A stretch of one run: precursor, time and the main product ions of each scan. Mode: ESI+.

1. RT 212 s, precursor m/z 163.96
70.44 / 24
88.95 / 36
97.99 / 28
98.54 / 8
100.96 / 28
107.47 / 7
109.99 / 25
114.50 / 32
115.97 / 100
116.02 / 5
121.53 / 34
124.97 / 30
125.97 / 36
134.95 / 20
138.95 / 14
152.95 / 24
153.82 / 10
163.96 / 30

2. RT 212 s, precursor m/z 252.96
51.65 / 14
69.58 / 16
73.16 / 14
137.41 / 18
151.26 / 19
156.97 / 15
172.45 / 18
176.91 / 14
181.93 / 15
185.92 / 17
192.44 / 16
198.89 / 19
198.93 / 54
203.94 / 17
212.91 / 16
216.94 / 100
216.97 / 15
223.93 / 19
230.93 / 22
234.90 / 15
234.95 / 62
235.94 / 21
236.36 / 18
236.95 / 17
237.93 / 15
240.35 / 14
245.66 / 18
252.95 / 15

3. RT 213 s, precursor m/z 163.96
65.50 / 36
88.95 / 41
89.96 / 33
115.97 / 49
116.93 / 27
124.98 / 35
127.94 / 37
133.98 / 100
134.94 / 36
135.94 / 22
136.95 / 40
142.98 / 59
146.95 / 47
156.96 / 54

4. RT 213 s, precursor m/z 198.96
47.20 / 21
63.50 / 18
72.21 / 21
76.65 / 21
80.66 / 19
97.17 / 20
115.50 / 20
116.43 / 24
120.96 / 58
122.95 / 20
124.10 / 19
126.93 / 20
132.43 / 17
134.94 / 24
136.98 / 30
138.95 / 56
138.96 / 22
139.95 / 23
140.96 / 33
145.96 / 24
152.96 / 24
156.97 / 100
157.95 / 22
174.97 / 37
176.97 / 20
177.99 / 18
186.93 / 22
192.98 / 32

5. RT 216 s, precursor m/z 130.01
104.29 / 5
116.93 / 100
116.96 / 48
122.57 / 53

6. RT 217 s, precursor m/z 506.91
66.04 / 38
89.65 / 34
101.02 / 33
110.07 / 34
122.31 / 34
124.09 / 36
125.89 / 36
131.08 / 49
143.08 / 86
143.12 / 73
155.07 / 36
157.08 / 40
171.08 / 100
181.09 / 38
201.60 / 34
213.09 / 51
228.10 / 57
245.06 / 37
254.11 / 55
262.12 / 37
273.13 / 37
305.65 / 34
308.17 / 34
311.13 / 40
405.51 / 44
412.08 / 36
485.28 / 36
485.33 / 40

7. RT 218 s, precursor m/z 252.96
46.55 / 26
54.36 / 27
75.63 / 31
91.26 / 26
95.65 / 25
97.59 / 27
100.57 / 29
106.09 / 25
134.94 / 27
159.85 / 37
177.90 / 29
183.91 / 26
185.93 / 25
198.93 / 55
198.97 / 32
200.92 / 29
216.94 / 48
219.28 / 33
222.93 / 30
230.93 / 31
232.93 / 26
233.85 / 25
234.73 / 34
234.94 / 100
235.94 / 42
252.87 / 35
252.94 / 56
252.97 / 24

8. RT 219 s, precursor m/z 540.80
48.72 / 30
126.06 / 30
129.06 / 27
129.10 / 100
143.08 / 54
155.08 / 27
158.11 / 28
171.08 / 31
181.10 / 37
188.10 / 29
207.04 / 27
212.15 / 27
228.13 / 41
242.11 / 31
255.14 / 27
285.19 / 27
301.18 / 29
338.63 / 29
363.69 / 51
385.23 / 29
388.46 / 38
416.27 / 33
425.20 / 56
425.23 / 56
428.85 / 56
456.77 / 29
496.26 / 31
503.79 / 32

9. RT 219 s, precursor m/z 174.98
88.30 / 29
97.96 / 19
106.96 / 47
113.41 / 37
116.93 / 30
116.99 / 49
117.94 / 30
120.94 / 38
121.95 / 38
125.00 / 39
130.07 / 31
133.98 / 38
137.08 / 49
138.83 / 23
138.95 / 35
138.97 / 39
139.96 / 26
140.96 / 27
141.23 / 27
141.96 / 36
144.16 / 16
146.95 / 41
156.97 / 28
157.96 / 53
158.97 / 41
161.96 / 48
164.97 / 45
174.97 / 100

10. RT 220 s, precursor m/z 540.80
106.88 / 16
129.10 / 100
140.08 / 22
143.08 / 37
155.09 / 16
156.07 / 15
157.10 / 36
158.10 / 15
171.07 / 55
172.08 / 15
183.11 / 19
186.09 / 21
211.10 / 15
212.14 / 20
215.12 / 16
228.13 / 26
255.15 / 29
267.15 / 16
285.15 / 15
294.15 / 25
339.50 / 18
378.10 / 16
393.14 / 16
412.22 / 15
425.21 / 53
426.22 / 26
442.24 / 37
487.69 / 16

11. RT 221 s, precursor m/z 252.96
87.48 / 21
110.97 / 23
120.95 / 28
121.19 / 24
130.93 / 32
134.94 / 27
138.96 / 27
147.06 / 22
150.92 / 71
156.97 / 51
158.97 / 22
180.92 / 81
182.92 / 23
186.94 / 26
198.93 / 71
199.93 / 22
200.22 / 31
201.92 / 26
203.93 / 32
208.93 / 30
212.93 / 31
216.94 / 58
218.93 / 22
234.95 / 100
235.94 / 44
236.86 / 31
240.43 / 21
252.95 / 39

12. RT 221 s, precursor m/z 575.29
98.62 / 49
105.71 / 44
120.08 / 46
129.10 / 49
143.09 / 100
143.12 / 88
144.11 / 46
149.07 / 44
171.08 / 47
177.10 / 44
205.10 / 66
368.18 / 53
382.87 / 58
400.19 / 52
405.28 / 47
410.27 / 54
423.73 / 64
429.16 / 47
432.78 / 45
440.77 / 55
466.69 / 56
478.23 / 53
478.70 / 57
479.14 / 50
480.26 / 49
485.73 / 47
520.19 / 52
565.96 / 47

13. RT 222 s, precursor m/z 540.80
109.10 / 24
113.06 / 33
116.07 / 38
127.08 / 28
129.06 / 39
129.10 / 100
131.08 / 30
143.08 / 42
155.12 / 51
157.10 / 54
158.09 / 41
168.08 / 30
171.08 / 53
175.12 / 36
226.12 / 30
255.14 / 49
256.16 / 48
257.15 / 30
271.14 / 29
285.16 / 27
312.16 / 53
312.46 / 38
342.15 / 27
363.21 / 25
410.84 / 35
425.21 / 60
442.24 / 45
443.24 / 36

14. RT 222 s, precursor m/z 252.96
86.31 / 18
132.90 / 16
134.94 / 16
150.91 / 20
161.15 / 18
180.92 / 32
180.95 / 16
181.15 / 19
181.41 / 19
182.91 / 17
182.93 / 22
190.19 / 24
191.95 / 19
192.93 / 17
192.98 / 17
198.92 / 67
200.91 / 21
200.92 / 17
200.95 / 18
210.96 / 23
210.99 / 19
216.94 / 46
218.93 / 16
219.95 / 16
234.95 / 100
236.96 / 31
252.95 / 30
252.96 / 32

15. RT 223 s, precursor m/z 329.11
50.31 / 41
80.05 / 33
105.52 / 30
110.07 / 48
119.06 / 38
123.08 / 100
135.07 / 31
137.04 / 34
137.06 / 31
137.09 / 32
139.10 / 34
167.12 / 31
170.56 / 32
174.10 / 46
177.13 / 36
186.89 / 30
189.12 / 35
212.10 / 39
221.15 / 31
227.12 / 33
238.08 / 32
253.11 / 32
260.92 / 33
268.91 / 33
274.40 / 32
303.82 / 35
305.66 / 32
320.64 / 32

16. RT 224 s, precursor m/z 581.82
129.06 / 27
143.08 / 100
144.10 / 27
145.11 / 27
155.08 / 54
158.09 / 28
171.08 / 97
175.12 / 41
183.15 / 99
184.15 / 55
188.11 / 31
218.17 / 29
241.13 / 28
284.13 / 35
324.05 / 29
341.15 / 40
354.22 / 32
368.19 / 30
381.12 / 30
411.73 / 43
412.23 / 29
425.21 / 45
438.71 / 27
450.42 / 27
455.75 / 27
479.12 / 28
496.76 / 33
555.30 / 48

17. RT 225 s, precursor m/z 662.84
95.22 / 25
98.32 / 38
114.10 / 35
143.12 / 58
167.11 / 26
171.11 / 24
187.07 / 24
228.21 / 29
238.70 / 25
242.30 / 29
258.15 / 100
278.12 / 27
294.18 / 26
320.12 / 24
330.13 / 24
335.18 / 29
399.70 / 29
407.69 / 56
436.07 / 28
436.19 / 24
485.23 / 28
492.63 / 25
527.77 / 30
549.77 / 25
556.29 / 27
570.30 / 26
587.01 / 24
597.29 / 27

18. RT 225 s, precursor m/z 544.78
82.46 / 33
120.08 / 61
122.07 / 31
129.11 / 34
143.09 / 39
144.09 / 31
147.11 / 42
155.08 / 100
171.08 / 35
242.12 / 43
244.16 / 88
291.17 / 39
301.19 / 35
303.65 / 41
315.15 / 31
319.94 / 31
324.85 / 39
334.62 / 47
373.70 / 33
377.46 / 37
392.82 / 34
411.85 / 33
429.86 / 40
442.69 / 32
449.16 / 44
518.56 / 38
525.76 / 39
539.24 / 42

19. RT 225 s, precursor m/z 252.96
76.14 / 15
81.49 / 22
120.08 / 20
122.12 / 24
138.96 / 21
143.48 / 15
158.93 / 16
165.90 / 17
167.04 / 21
167.93 / 19
173.07 / 22
173.94 / 23
181.92 / 17
185.93 / 17
193.88 / 21
194.92 / 21
198.93 / 87
199.91 / 17
200.92 / 19
201.16 / 16
208.94 / 18
216.94 / 57
217.94 / 16
228.94 / 16
234.95 / 100
236.95 / 18
248.95 / 25
252.96 / 57

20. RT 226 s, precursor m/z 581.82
72.66 / 23
89.76 / 23
115.08 / 46
119.21 / 27
143.08 / 100
143.12 / 54
155.08 / 61
171.08 / 87
175.12 / 24
183.15 / 43
199.11 / 29
209.10 / 33
211.14 / 26
215.11 / 31
240.17 / 25
255.14 / 37
284.12 / 23
312.16 / 23
353.22 / 65
364.17 / 33
382.22 / 24
398.20 / 35
425.21 / 63
426.21 / 31
442.24 / 25
495.26 / 35
555.29 / 45
556.29 / 27

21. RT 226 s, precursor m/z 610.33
65.55 / 44
68.71 / 43
78.92 / 45
86.64 / 46
107.80 / 51
108.43 / 47
142.51 / 54
171.07 / 100
183.15 / 96
190.11 / 47
197.29 / 56
226.12 / 46
250.16 / 53
312.15 / 52
333.68 / 65
364.14 / 44
366.16 / 49
370.22 / 46
380.27 / 44
386.21 / 49
440.25 / 78
452.73 / 56
469.27 / 49
482.24 / 67
504.27 / 44
509.73 / 62
584.32 / 51
595.27 / 70

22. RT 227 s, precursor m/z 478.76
125.07 / 32
127.10 / 34
129.06 / 34
129.10 / 100
129.13 / 32
141.06 / 31
147.97 / 33
155.07 / 30
157.10 / 39
161.84 / 34
171.07 / 34
174.13 / 32
175.12 / 32
181.12 / 30
189.09 / 35
211.14 / 33
228.14 / 32
232.15 / 30
249.59 / 40
251.12 / 34
257.62 / 41
294.14 / 38
299.16 / 36
316.37 / 34
355.09 / 40
400.14 / 33
422.72 / 36
460.24 / 37

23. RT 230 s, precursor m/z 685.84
120.08 / 55
127.09 / 52
129.10 / 40
132.07 / 34
143.08 / 55
150.14 / 36
155.08 / 45
171.08 / 100
177.10 / 93
188.11 / 34
214.11 / 64
223.11 / 36
226.16 / 96
242.12 / 90
248.14 / 36
297.16 / 42
354.20 / 39
357.14 / 47
405.14 / 41
410.20 / 35
426.24 / 36
485.24 / 51
500.84 / 35
508.29 / 42
583.79 / 41
584.30 / 57
654.36 / 56
683.37 / 36

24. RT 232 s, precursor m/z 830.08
115.78 / 19
123.09 / 20
127.08 / 100
138.84 / 19
143.08 / 24
155.08 / 43
171.08 / 37
186.12 / 26
226.53 / 20
227.10 / 19
255.15 / 20
299.17 / 23
329.18 / 24
400.20 / 21
412.73 / 19
457.19 / 19
471.22 / 27
481.24 / 27
483.24 / 26
490.23 / 20
495.26 / 25
496.76 / 53
497.26 / 32
538.25 / 23
555.32 / 26
612.31 / 26
709.78 / 20
736.76 / 21

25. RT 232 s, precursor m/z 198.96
57.37 / 15
58.51 / 13
67.33 / 10
99.77 / 10
103.27 / 11
103.58 / 15
104.83 / 13
110.79 / 11
115.79 / 12
120.95 / 26
121.95 / 15
122.94 / 11
127.36 / 11
134.94 / 23
138.96 / 43
139.95 / 10
140.96 / 41
150.95 / 11
156.96 / 100
157.96 / 12
157.98 / 10
158.97 / 24
166.98 / 11
174.97 / 53
175.02 / 15
175.97 / 10
176.98 / 37
177.01 / 14

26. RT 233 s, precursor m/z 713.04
127.08 / 87
139.07 / 68
155.08 / 100
171.08 / 54
194.12 / 56
200.07 / 52
226.12 / 64
228.10 / 53
265.15 / 50
293.16 / 51
301.17 / 56
311.15 / 61
344.68 / 57
370.20 / 68
371.20 / 57
375.70 / 51
380.74 / 57
414.23 / 89
472.82 / 57
506.24 / 51
525.26 / 60
557.92 / 54
565.31 / 53
591.88 / 54
619.28 / 72
645.80 / 57
668.99 / 80
709.66 / 56

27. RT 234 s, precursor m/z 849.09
52.23 / 36
60.39 / 39
96.08 / 41
113.34 / 36
127.09 / 37
155.08 / 72
159.81 / 37
211.12 / 42
228.13 / 42
233.72 / 43
258.10 / 37
272.09 / 35
326.15 / 39
415.66 / 45
507.29 / 38
525.26 / 37
557.25 / 40
574.81 / 37
636.70 / 38
661.86 / 36
669.34 / 100
699.37 / 44
746.66 / 48
748.39 / 43
768.98 / 38
808.00 / 53
810.66 / 39
822.11 / 38

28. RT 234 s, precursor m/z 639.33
110.06 / 46
112.09 / 44
120.08 / 51
127.09 / 75
129.12 / 50
141.10 / 44
157.11 / 44
171.08 / 100
183.70 / 49
211.16 / 45
358.14 / 48
411.69 / 46
428.85 / 64
429.87 / 49
442.24 / 50
442.56 / 48
444.13 / 49
446.01 / 47
453.89 / 42
457.18 / 45
475.71 / 49
480.73 / 46
577.26 / 47
579.27 / 42
588.19 / 45
604.25 / 49
620.83 / 49
631.27 / 49

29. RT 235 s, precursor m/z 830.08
114.06 / 28
127.09 / 78
129.10 / 48
155.08 / 100
156.09 / 30
167.07 / 29
169.11 / 30
206.22 / 34
288.43 / 31
306.66 / 33
324.47 / 31
353.22 / 39
356.15 / 30
376.11 / 28
411.73 / 40
412.20 / 36
421.23 / 28
438.25 / 30
440.74 / 30
442.69 / 40
460.20 / 29
555.27 / 29
591.81 / 33
592.78 / 28
627.29 / 28
705.32 / 30
748.36 / 28
754.89 / 29

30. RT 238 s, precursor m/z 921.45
143.08 / 50
185.10 / 41
188.10 / 59
256.13 / 41
284.17 / 50
321.93 / 61
375.17 / 40
376.18 / 42
410.21 / 49
413.93 / 40
460.26 / 53
488.25 / 65
545.97 / 72
565.96 / 52
604.89 / 54
659.06 / 40
677.82 / 52
677.97 / 63
678.29 / 46
678.82 / 66
678.97 / 58
789.99 / 100
790.99 / 52
819.91 / 65
824.11 / 40
839.38 / 39
840.41 / 39
921.43 / 53

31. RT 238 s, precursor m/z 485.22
58.84 / 22
83.84 / 26
120.08 / 100
171.08 / 50
177.11 / 45
189.09 / 25
190.08 / 22
198.12 / 28
211.06 / 22
246.11 / 23
275.92 / 22
279.10 / 23
288.61 / 23
314.89 / 22
324.14 / 26
346.82 / 23
367.66 / 22
392.83 / 23
410.91 / 26
429.87 / 23
430.28 / 23
440.82 / 28
441.20 / 23
455.69 / 22
459.21 / 27
462.15 / 27
477.17 / 23
479.18 / 25

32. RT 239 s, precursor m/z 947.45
171.08 / 38
189.09 / 100
228.09 / 23
228.15 / 17
244.13 / 30
254.11 / 31
256.17 / 34
272.12 / 46
284.12 / 23
284.16 / 39
285.16 / 20
302.17 / 22
341.18 / 17
375.18 / 18
425.19 / 25
442.19 / 18
448.22 / 53
460.25 / 20
461.25 / 35
472.24 / 43
473.26 / 17
488.27 / 21
537.27 / 29
573.29 / 18
745.36 / 22
754.94 / 17
759.35 / 27
947.45 / 17

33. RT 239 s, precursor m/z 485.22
120.08 / 100
143.08 / 32
167.08 / 33
171.08 / 27
177.10 / 56
177.12 / 36
189.09 / 51
191.10 / 27
227.03 / 36
239.16 / 27
303.64 / 39
318.10 / 30
324.83 / 38
334.63 / 34
339.22 / 27
341.11 / 38
348.64 / 30
349.17 / 32
351.87 / 37
361.16 / 28
363.28 / 27
380.85 / 30
391.16 / 37
392.19 / 37
418.18 / 33
421.17 / 29
428.84 / 30
440.70 / 28

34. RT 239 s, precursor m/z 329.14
49.68 / 19
50.80 / 17
90.70 / 23
120.08 / 100
121.08 / 29
129.68 / 17
141.53 / 19
152.00 / 19
163.05 / 19
165.04 / 18
169.01 / 19
171.04 / 23
185.07 / 19
189.56 / 20
204.57 / 18
206.60 / 18
213.58 / 25
218.57 / 21
233.08 / 24
246.08 / 23
252.10 / 20
254.87 / 22
264.61 / 19
268.07 / 22
274.11 / 22
284.11 / 32
290.89 / 24
315.10 / 19

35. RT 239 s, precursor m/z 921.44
143.08 / 26
171.07 / 45
188.10 / 38
248.56 / 22
256.16 / 31
267.13 / 22
284.18 / 41
299.17 / 23
318.13 / 22
321.93 / 25
355.14 / 22
375.17 / 29
402.18 / 24
412.18 / 26
488.25 / 50
565.96 / 22
677.81 / 25
677.97 / 100
678.32 / 30
678.83 / 30
678.97 / 37
789.99 / 54
790.99 / 23
808.03 / 22
819.39 / 42
819.92 / 33
820.40 / 36
912.46 / 22

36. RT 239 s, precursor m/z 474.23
103.06 / 40
120.08 / 94
130.07 / 72
142.09 / 41
143.08 / 49
157.10 / 41
170.11 / 40
171.08 / 100
177.10 / 56
189.09 / 96
189.57 / 40
210.01 / 43
228.10 / 41
235.12 / 44
247.92 / 48
249.59 / 44
254.12 / 51
259.12 / 52
263.03 / 42
293.87 / 42
302.04 / 47
312.21 / 41
330.64 / 52
369.13 / 55
397.10 / 55
407.66 / 41
410.85 / 48
431.65 / 48

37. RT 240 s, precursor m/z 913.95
90.31 / 18
120.08 / 50
127.08 / 31
129.10 / 23
143.08 / 24
171.08 / 100
188.10 / 23
201.11 / 18
227.11 / 18
256.18 / 21
266.11 / 25
283.18 / 32
284.16 / 21
297.13 / 18
325.15 / 38
337.15 / 21
341.18 / 22
411.24 / 26
460.25 / 36
488.24 / 23
555.29 / 18
584.78 / 36
669.81 / 47
670.31 / 20
798.40 / 24
799.45 / 21
811.39 / 36
812.90 / 20

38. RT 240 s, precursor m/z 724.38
86.10 / 31
145.06 / 45
171.08 / 41
175.13 / 29
211.18 / 36
225.08 / 30
228.13 / 32
252.10 / 28
258.15 / 50
273.19 / 33
286.14 / 100
297.15 / 29
343.16 / 30
343.20 / 29
348.62 / 32
397.22 / 28
428.25 / 28
475.13 / 36
495.24 / 48
496.77 / 51
497.26 / 39
553.81 / 29
555.28 / 36
560.19 / 32
604.24 / 30
612.30 / 41
635.75 / 30
684.79 / 31

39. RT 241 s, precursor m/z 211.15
56.67 / 22
79.04 / 27
93.09 / 25
97.96 / 26
98.07 / 27
106.95 / 27
115.97 / 38
116.93 / 25
134.95 / 54
138.97 / 22
140.96 / 25
142.98 / 100
150.96 / 21
153.80 / 34
153.97 / 24
155.96 / 30
158.98 / 20
163.12 / 25
166.13 / 21
170.95 / 30
175.37 / 22
175.97 / 33
179.97 / 30
189.05 / 26
194.91 / 24
194.98 / 20
195.91 / 25
211.15 / 30

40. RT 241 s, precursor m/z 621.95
120.08 / 100
131.87 / 31
137.07 / 30
143.08 / 48
164.11 / 32
171.08 / 72
172.09 / 39
183.15 / 32
256.15 / 32
282.13 / 30
306.68 / 52
326.89 / 32
334.64 / 35
420.19 / 34
425.16 / 37
426.67 / 32
454.18 / 31
458.12 / 33
468.15 / 33
506.22 / 34
512.23 / 35
517.25 / 32
527.86 / 35
533.30 / 32
560.23 / 35
589.22 / 32
604.30 / 32
618.25 / 33

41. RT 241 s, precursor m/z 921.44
59.55 / 33
129.99 / 34
136.79 / 37
177.00 / 32
181.12 / 37
194.09 / 34
227.00 / 40
242.12 / 53
375.18 / 32
412.70 / 34
454.94 / 54
460.24 / 39
473.96 / 32
488.31 / 32
492.88 / 32
535.71 / 32
545.96 / 40
565.97 / 66
566.01 / 32
566.28 / 47
677.82 / 36
677.98 / 100
763.37 / 33
790.00 / 78
790.99 / 35
820.39 / 34
827.32 / 34
846.91 / 39

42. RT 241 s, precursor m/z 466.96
49.17 / 62
61.14 / 43
120.08 / 59
126.10 / 60
133.18 / 43
171.07 / 100
177.10 / 55
197.15 / 45
215.66 / 47
224.11 / 48
236.03 / 58
275.60 / 48
277.05 / 48
292.71 / 50
294.36 / 50
330.17 / 59
334.64 / 48
337.17 / 48
357.62 / 50
365.17 / 46
371.10 / 47
374.15 / 50
375.15 / 46
383.66 / 48
394.15 / 44
409.67 / 52
460.23 / 46
465.19 / 57

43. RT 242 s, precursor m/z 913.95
143.08 / 34
145.06 / 23
157.11 / 25
160.57 / 23
171.08 / 100
177.10 / 23
188.11 / 76
193.88 / 23
242.11 / 28
256.17 / 39
273.17 / 29
313.18 / 24
341.17 / 30
355.16 / 25
388.18 / 38
392.15 / 30
412.17 / 24
460.26 / 28
461.27 / 23
468.26 / 23
488.24 / 23
668.14 / 27
669.82 / 50
670.31 / 31
670.83 / 46
798.42 / 32
798.50 / 34
799.42 / 36

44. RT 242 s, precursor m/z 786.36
52.39 / 28
62.77 / 24
77.17 / 24
142.31 / 28
171.08 / 46
174.39 / 29
189.08 / 43
244.18 / 25
256.13 / 26
260.12 / 100
261.12 / 27
390.25 / 25
396.20 / 32
397.23 / 26
428.57 / 28
441.68 / 30
455.00 / 25
455.27 / 24
498.75 / 27
513.27 / 26
525.27 / 24
574.27 / 33
634.30 / 26
656.80 / 24
656.83 / 25
676.78 / 25
722.34 / 40
754.09 / 26

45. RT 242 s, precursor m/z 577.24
120.08 / 19
155.08 / 17
167.09 / 21
183.15 / 20
196.09 / 30
198.10 / 17
198.13 / 17
201.13 / 17
256.05 / 18
267.10 / 17
267.13 / 19
267.16 / 16
284.10 / 17
309.11 / 18
311.66 / 17
336.15 / 18
375.68 / 16
382.67 / 18
389.84 / 17
392.14 / 23
414.29 / 22
417.09 / 20
442.95 / 20
482.55 / 20
542.73 / 17
547.76 / 20
550.75 / 17
577.23 / 100

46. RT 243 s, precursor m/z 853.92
71.90 / 19
155.08 / 31
171.07 / 70
188.10 / 27
242.11 / 100
243.12 / 18
313.18 / 42
325.15 / 22
340.19 / 21
341.18 / 49
369.18 / 19
375.20 / 20
387.20 / 21
415.20 / 21
416.22 / 67
426.22 / 22
456.22 / 19
501.25 / 24
509.26 / 19
510.26 / 21
531.26 / 24
563.28 / 23
572.78 / 30
640.31 / 25
651.31 / 31
722.34 / 23
749.40 / 20
819.39 / 19

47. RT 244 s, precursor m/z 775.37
111.20 / 45
143.08 / 41
167.72 / 44
183.14 / 46
190.09 / 47
222.85 / 44
223.11 / 45
232.12 / 45
233.95 / 42
242.15 / 47
260.12 / 100
261.12 / 71
266.11 / 41
268.13 / 58
270.14 / 61
286.17 / 42
297.15 / 43
379.11 / 50
518.24 / 46
586.18 / 48
595.23 / 81
617.80 / 45
637.78 / 48
682.24 / 41
688.32 / 46
728.32 / 41
756.38 / 42
772.83 / 43

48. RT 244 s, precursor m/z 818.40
118.63 / 45
120.08 / 68
138.38 / 36
171.08 / 87
172.08 / 45
175.11 / 32
212.11 / 34
214.12 / 40
241.14 / 36
242.12 / 82
243.12 / 32
291.15 / 33
300.20 / 38
313.15 / 32
333.16 / 33
335.18 / 36
343.17 / 33
363.17 / 40
416.21 / 100
428.17 / 36
468.74 / 36
496.79 / 43
505.22 / 33
537.75 / 36
549.28 / 36
628.30 / 41
642.01 / 35
654.08 / 48

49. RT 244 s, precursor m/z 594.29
112.09 / 20
120.08 / 25
143.08 / 26
155.08 / 25
171.08 / 100
187.00 / 18
188.11 / 26
228.09 / 22
256.16 / 17
260.12 / 71
269.18 / 19
275.10 / 28
335.84 / 19
342.19 / 18
349.13 / 17
363.15 / 18
370.20 / 27
408.20 / 18
440.24 / 17
454.15 / 22
455.27 / 19
461.85 / 20
481.23 / 21
483.24 / 17
547.78 / 18
579.90 / 17
580.24 / 19
580.59 / 17

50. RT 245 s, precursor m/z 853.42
120.08 / 45
143.08 / 20
171.08 / 94
172.08 / 35
175.11 / 22
211.11 / 20
214.12 / 71
242.11 / 100
243.12 / 34
268.13 / 50
285.16 / 27
291.15 / 19
297.15 / 23
313.19 / 55
314.19 / 33
325.15 / 19
341.18 / 25
387.20 / 51
416.21 / 28
417.21 / 20
426.20 / 22
467.22 / 19
523.24 / 24
634.31 / 24
651.33 / 27
698.31 / 24
748.36 / 21
808.00 / 25

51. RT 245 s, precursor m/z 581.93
109.75 / 31
126.41 / 31
127.09 / 58
139.08 / 44
143.08 / 100
155.08 / 32
169.10 / 31
184.12 / 34
195.07 / 34
198.13 / 32
249.97 / 34
281.12 / 35
285.88 / 31
302.66 / 38
304.64 / 34
324.10 / 31
330.20 / 31
370.00 / 39
371.67 / 37
393.17 / 34
406.16 / 42
418.67 / 32
438.17 / 41
444.66 / 34
481.75 / 34
511.20 / 43
552.85 / 33
579.23 / 37

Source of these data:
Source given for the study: Actinomyces
Acquired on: maXis
Study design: Fractions of extracts from 39 marine-derived actinomycete bacterial strains were analysed by LC-MS for natural product discovery. Solvent blanks are interspersed between samples. No experimental comparison is designed.
Title: ICBG Stuffs Upload
